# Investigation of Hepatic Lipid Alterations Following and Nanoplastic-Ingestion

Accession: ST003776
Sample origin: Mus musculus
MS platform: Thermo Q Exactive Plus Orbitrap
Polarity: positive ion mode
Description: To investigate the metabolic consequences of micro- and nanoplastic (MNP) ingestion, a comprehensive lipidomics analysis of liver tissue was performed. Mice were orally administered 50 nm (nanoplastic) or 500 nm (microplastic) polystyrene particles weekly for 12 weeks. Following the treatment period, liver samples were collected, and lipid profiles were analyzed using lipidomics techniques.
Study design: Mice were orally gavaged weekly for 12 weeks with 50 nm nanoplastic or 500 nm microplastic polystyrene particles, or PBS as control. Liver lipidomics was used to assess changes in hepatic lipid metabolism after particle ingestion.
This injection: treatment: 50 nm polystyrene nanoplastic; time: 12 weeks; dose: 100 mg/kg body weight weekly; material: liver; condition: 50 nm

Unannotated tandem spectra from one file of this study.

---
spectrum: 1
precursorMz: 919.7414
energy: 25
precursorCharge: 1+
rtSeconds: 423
peak_mz: [105.0702, 106.0735, 121.0649, 256.2631, 257.2664, 387.1797, 388.1831, 404.2063, 405.2098]
y: [20, 3, 7, 100, 37, 10, 7, 6, 4]

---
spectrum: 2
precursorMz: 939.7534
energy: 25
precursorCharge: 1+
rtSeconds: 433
peak_mz: [425.1357]
y: [100]

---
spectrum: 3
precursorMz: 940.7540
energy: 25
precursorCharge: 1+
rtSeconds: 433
peak_mz: [277.1046, 425.1358, 426.1391]
y: [4, 100, 72]

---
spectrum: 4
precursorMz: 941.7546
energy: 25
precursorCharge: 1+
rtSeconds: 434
peak_mz: [81.0705, 95.0860, 425.1357, 426.1391, 427.1346, 453.1670, 685.4349]
y: [3, 4, 100, 76, 56, 4, 5]

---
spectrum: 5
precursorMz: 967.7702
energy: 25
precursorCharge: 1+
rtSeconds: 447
peak_mz: [453.1667]
y: [100]

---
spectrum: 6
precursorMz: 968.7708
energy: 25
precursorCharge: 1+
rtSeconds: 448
peak_mz: [453.1670, 454.1703, 968.7676]
y: [100, 79, 7]

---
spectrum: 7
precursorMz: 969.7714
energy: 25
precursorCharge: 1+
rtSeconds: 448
peak_mz: [453.1671, 454.1705, 455.1639, 969.7723]
y: [100, 81, 54, 13]

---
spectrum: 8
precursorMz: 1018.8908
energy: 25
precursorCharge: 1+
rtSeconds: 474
peak_mz: [73.0291, 87.0446, 89.0061, 89.0603, 115.0215, 143.0161, 161.0266, 184.0733, 186.2215, 199.1328, 283.2628, 301.1830, 329.2141, 356.3521, 487.3810, 504.4076, 515.4126, 532.4391, 843.5034, 908.5713, 928.0903, 973.6399]
y: [5, 4, 18, 7, 18, 100, 8, 8, 12, 4, 11, 8, 21, 4, 34, 19, 40, 23, 4, 9, 5, 18]

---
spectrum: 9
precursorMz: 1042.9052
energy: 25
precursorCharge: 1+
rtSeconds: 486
peak_mz: [186.2215, 349.1068, 367.1172, 377.1015, 395.1122, 413.1227, 441.1176, 451.1749, 459.1281, 469.1855, 497.1800, 505.1336, 515.1909, 525.2481, 553.2430, 571.2534, 599.3212, 627.3157, 821.4673, 951.6027, 969.6137, 997.1523]
y: [26, 15, 14, 11, 22, 14, 16, 11, 23, 11, 14, 20, 17, 10, 12, 20, 10, 14, 13, 100, 13, 11]

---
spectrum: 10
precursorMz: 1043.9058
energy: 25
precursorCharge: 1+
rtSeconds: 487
peak_mz: [184.0733, 186.2216, 349.1067, 367.1174, 395.1122, 413.1229, 441.1177, 459.1282, 460.1317, 505.1337, 506.1373, 515.1909, 516.1946, 571.2535, 572.2571, 628.3194, 822.4712, 924.6122, 952.6063, 970.6167, 998.1556, 1026.6791]
y: [10, 25, 9, 8, 12, 9, 9, 13, 9, 12, 8, 9, 9, 9, 11, 8, 9, 9, 100, 12, 13, 8]

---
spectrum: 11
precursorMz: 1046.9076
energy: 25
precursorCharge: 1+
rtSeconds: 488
peak_mz: [89.0061, 115.0214, 143.0161, 161.0266, 329.2140, 515.4125, 532.4390]
y: [20, 17, 100, 8, 28, 86, 50]

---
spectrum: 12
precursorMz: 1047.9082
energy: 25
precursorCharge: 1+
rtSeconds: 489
peak_mz: [89.0058, 115.0211, 143.0156, 144.0187, 161.0261, 329.2130, 330.2163, 515.4109, 516.4141, 532.4372, 533.4403]
y: [22, 20, 100, 11, 9, 18, 7, 26, 26, 13, 13]

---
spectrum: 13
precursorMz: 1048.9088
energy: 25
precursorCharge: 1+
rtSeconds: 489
peak_mz: [73.0290, 89.0059, 91.0017, 115.0212, 117.0170, 143.0158, 144.0190, 145.0115, 161.0263, 329.2135, 330.2168, 331.2093, 515.4117, 516.4150, 517.4158, 532.4379, 533.4412, 534.4412]
y: [3, 22, 4, 19, 3, 100, 17, 19, 9, 20, 11, 5, 30, 32, 18, 16, 17, 8]

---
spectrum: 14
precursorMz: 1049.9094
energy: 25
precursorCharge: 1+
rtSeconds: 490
peak_mz: [73.0291, 89.0060, 91.0018, 115.0214, 117.0171, 143.0160, 144.0193, 145.0117, 146.0150, 161.0265, 329.2138, 330.2172, 331.2096, 331.2199, 515.4123, 516.4156, 517.4173, 518.4124, 532.4387, 533.4419, 534.4442, 535.4385]
y: [4, 21, 8, 18, 6, 100, 22, 39, 4, 9, 18, 14, 8, 4, 26, 41, 16, 13, 14, 22, 10, 7]

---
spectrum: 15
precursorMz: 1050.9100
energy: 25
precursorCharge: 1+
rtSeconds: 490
peak_mz: [89.0061, 91.0019, 115.0214, 117.0172, 143.0161, 144.0194, 145.0119, 146.0152, 161.0266, 329.2141, 330.2175, 331.2098, 515.4127, 516.4160, 517.4072, 517.4192, 518.4126, 519.4131, 532.4391, 533.4425, 534.4451, 535.4387]
y: [23, 14, 19, 12, 100, 27, 67, 10, 8, 15, 15, 11, 19, 37, 12, 21, 18, 10, 10, 22, 13, 11]

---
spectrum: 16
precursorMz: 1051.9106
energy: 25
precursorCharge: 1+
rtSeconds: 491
peak_mz: [537.3943]
y: [100]

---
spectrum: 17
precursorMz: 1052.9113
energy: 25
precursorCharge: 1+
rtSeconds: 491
peak_mz: [537.3944, 538.3976]
y: [100, 100]

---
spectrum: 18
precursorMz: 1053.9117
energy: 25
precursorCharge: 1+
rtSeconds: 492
peak_mz: [91.0579, 167.0554, 184.0733, 239.0947, 299.0614, 355.0695, 537.3947, 538.3979, 539.3998]
y: [4, 3, 3, 4, 4, 3, 92, 100, 38]

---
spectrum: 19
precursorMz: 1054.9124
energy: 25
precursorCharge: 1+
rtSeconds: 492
peak_mz: [87.0447, 89.0603, 91.0579, 95.0860, 133.0860, 167.0555, 174.1853, 184.0734, 199.1329, 200.2009, 202.2164, 215.1277, 225.0428, 239.0948, 299.0615, 355.0696, 356.0690, 359.0281, 537.3947, 538.3981, 539.4013, 540.3949]
y: [3, 7, 13, 3, 4, 9, 7, 8, 3, 4, 4, 3, 7, 10, 13, 8, 3, 8, 67, 100, 45, 35]

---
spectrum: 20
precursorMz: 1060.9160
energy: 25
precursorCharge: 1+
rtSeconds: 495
peak_mz: [89.0061, 89.0603, 95.0860, 109.1015, 115.0215, 143.0161, 161.0266, 174.1853, 184.0734, 199.1328, 202.2164, 228.2322, 230.2477, 231.2509, 256.2632, 258.2788, 329.2142, 343.2299, 515.4127, 529.4283, 532.4392, 546.4549]
y: [21, 4, 4, 4, 16, 94, 8, 6, 8, 5, 39, 4, 100, 5, 5, 5, 26, 4, 36, 36, 20, 24]

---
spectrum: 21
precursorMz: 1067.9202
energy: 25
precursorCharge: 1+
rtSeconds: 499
peak_mz: [105.0702, 553.3682]
y: [3, 100]

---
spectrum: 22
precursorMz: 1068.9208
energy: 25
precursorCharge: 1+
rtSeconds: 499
peak_mz: [105.0702, 553.3684, 554.3716]
y: [4, 100, 99]

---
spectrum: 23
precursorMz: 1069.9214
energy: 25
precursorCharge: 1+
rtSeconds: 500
peak_mz: [105.0702, 184.0733, 186.2215, 553.3685, 554.3717, 555.3669]
y: [4, 3, 4, 84, 91, 100]

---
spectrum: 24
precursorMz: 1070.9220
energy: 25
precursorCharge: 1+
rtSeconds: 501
peak_mz: [89.0602, 105.0703, 174.1853, 184.0733, 186.2216, 214.2528, 553.3687, 554.3719, 555.3656, 556.3688]
y: [3, 4, 4, 7, 19, 16, 60, 96, 98, 100]

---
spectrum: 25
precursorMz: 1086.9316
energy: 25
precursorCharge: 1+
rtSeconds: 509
peak_mz: [202.2164, 228.2321, 230.2477, 231.2511, 256.2632, 258.2790, 425.1358, 1041.2117]
y: [4, 5, 100, 4, 15, 8, 6, 3]

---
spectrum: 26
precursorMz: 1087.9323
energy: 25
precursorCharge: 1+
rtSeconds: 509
peak_mz: [184.0732, 202.2164, 228.2321, 230.2477, 231.2509, 256.2632, 257.2665, 258.2789, 425.1356, 701.4083]
y: [5, 5, 5, 100, 24, 15, 5, 6, 76, 3]

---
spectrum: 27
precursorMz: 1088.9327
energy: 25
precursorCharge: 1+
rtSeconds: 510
peak_mz: [143.0161, 230.2477, 231.2510, 256.2632, 258.2790, 309.2785, 425.1357, 426.1391, 515.4127]
y: [5, 100, 10, 10, 15, 7, 24, 12, 4]

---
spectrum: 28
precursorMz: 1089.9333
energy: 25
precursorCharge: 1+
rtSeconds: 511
peak_mz: [89.0603, 109.1015, 143.0162, 184.0733, 199.1328, 230.2477, 231.2509, 256.2632, 257.2663, 258.2789, 259.2823, 309.2784, 425.1357, 426.1391, 427.1342]
y: [3, 3, 5, 9, 3, 100, 28, 9, 4, 15, 4, 5, 12, 11, 7]

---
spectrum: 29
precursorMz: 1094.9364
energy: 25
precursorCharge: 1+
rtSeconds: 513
peak_mz: [107.0858, 119.0857, 129.0547, 135.0804, 238.0991, 281.1381, 415.2111, 432.2377, 495.2654, 607.3906, 663.4532]
y: [5, 100, 3, 29, 3, 6, 61, 53, 5, 3, 7]

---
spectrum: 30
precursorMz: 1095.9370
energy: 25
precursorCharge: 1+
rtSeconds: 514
peak_mz: [107.0859, 119.0857, 120.0891, 129.0547, 135.0805, 136.0838, 147.0652, 184.0733, 281.1381, 415.2112, 416.2146, 432.2378, 433.2412, 495.2658, 664.4567]
y: [5, 100, 14, 3, 30, 5, 3, 4, 5, 41, 24, 36, 20, 3, 5]
